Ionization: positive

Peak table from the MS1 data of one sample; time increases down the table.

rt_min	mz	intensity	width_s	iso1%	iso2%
4.12	567.008	2.6e4	1	-	-
4.12	663.987	2.3e4	1	-	-
4.13	684.618	6.2e4	2	-	-
4.13	848.281	5.7e4	2	-	-
4.13	848.528	5.7e4	2	-	-
4.13	676.194	5.6e4	2	-	-
4.13	574.829	4.5e4	2	-	-
4.13	568.537	4.5e4	2	86	-
4.13	577.334	4.5e4	2	-	-
4.13	581.837	4.2e4	2	-	-
4.13	849.269	4.2e4	1	139	-
4.13	560.344	4.0e4	2	-	-
4.13	665.212	3.8e4	2	-	-
4.13	679.596	3.6e4	2	-	-
4.13	839.997	3.6e4	2	-	-
4.13	568.327	3.4e4	1	-	-
4.13	848.024	3.2e4	2	-	-
4.13	811.490	3.2e4	4	-	-
4.13	685.202	6.4e4	2	-	-
4.13	682.030	6.3e4	2	-	-
4.13	860.528	6.1e4	2	-	-
4.13	691.435	5.6e4	1	-	-
4.13	859.285	5.5e4	2	68	-
4.13	688.403	5.3e4	2	66	-
4.13	685.399	5.0e4	2	-	-
4.13	684.998	4.9e4	2	-	-
4.13	570.684	4.9e4	2	-	-
4.13	570.172	4.8e4	2	-	-
4.13	571.360	4.7e4	1	-	-
4.13	682.823	4.5e4	2	-	-
4.13	686.402	4.3e4	2	-	-
4.13	575.191	4.0e4	3	-	-
4.13	859.034	3.5e4	1	-	-
4.13	850.015	3.5e4	1	-	-
4.13	767.465	3.4e4	7	-	-
4.13	578.332	3.4e4	2	-	-
4.13	684.800	3.4e4	2	-	-
4.13	674.020	3.4e4	2	-	-
4.13	686.601	2.3e4	1	-	-
4.14	582.339	6.3e4	2	-	-
4.14	583.545	6.1e4	2	-	-
4.14	576.041	6.1e4	2	47	-
4.14	870.294	5.9e4	2	69	-
4.14	693.419	5.8e4	2	-	-
4.14	694.004	5.8e4	2	53	-
4.14	693.804	5.7e4	2	-	-
4.14	583.195	5.1e4	2	107	-
4.14	871.534	4.6e4	2	-	-
4.14	583.840	4.6e4	2	-	-
4.14	694.203	4.5e4	2	-	-
4.14	588.339	4.5e4	2	-	-
4.14	702.411	4.5e4	2	57	-
4.14	584.839	4.5e4	2	71	-
4.14	591.843	4.4e4	3	-	-
4.14	572.040	4.3e4	2	-	-
4.14	698.409	4.0e4	1	-	-
4.14	571.172	3.8e4	2	-	-
4.14	589.022	3.7e4	1	-	-
4.14	592.844	3.5e4	1	-	-
4.14	689.600	3.5e4	2	-	-
4.14	697.607	3.3e4	2	-	-
4.14	691.629	2.8e4	2	-	-
4.14	592.196	6.4e4	2	75	-
4.14	699.638	5.8e4	2	-	-
4.14	882.538	5.6e4	2	-	-
4.14	881.298	5.5e4	2	-	-
4.14	221.135	5.5e4	5	-	-
4.14	881.549	5.3e4	2	-	-
4.14	584.544	5.2e4	1	-	-
4.14	265.166	5.0e4	8	-	-
4.14	702.808	4.8e4	2	-	-
4.14	579.361	4.7e4	2	-	-
4.14	589.342	4.6e4	2	98	-
4.14	723.439	4.5e4	7	-	-
4.14	711.031	4.3e4	2	-	-
4.14	585.840	4.0e4	2	-	-
4.14	133.085	3.9e4	7	-	-
4.14	309.190	3.8e4	7	-	-
4.14	711.813	3.5e4	2	-	-
4.14	503.310	3.3e4	9	-	-
4.14	698.609	3.3e4	2	-	-
4.14	706.415	3.0e4	2	-	-
4.14	199.125	3.0e4	7	-	-
4.14	855.518	2.8e4	5	-	-
4.14	705.010	2.7e4	1	-	-
4.14	706.010	2.2e4	1	-	-
4.14	703.610	2.0e4	1	-	-
4.15	718.843	6.1e4	2	64	-
4.15	589.692	6.1e4	2	-	-
4.15	599.348	5.3e4	2	-	-
4.15	711.415	5.1e4	2	-	-
4.15	882.784	4.8e4	1	58	-
4.15	177.112	4.7e4	7	-	-
4.15	717.854	4.5e4	2	-	-
4.15	892.300	4.2e4	2	80	-
4.15	605.849	4.2e4	2	-	-
4.15	604.709	3.8e4	2	-	-
4.15	600.344	3.4e4	2	-	-
4.15	597.690	3.2e4	2	-	-
4.15	494.300	2.7e4	4	-	-
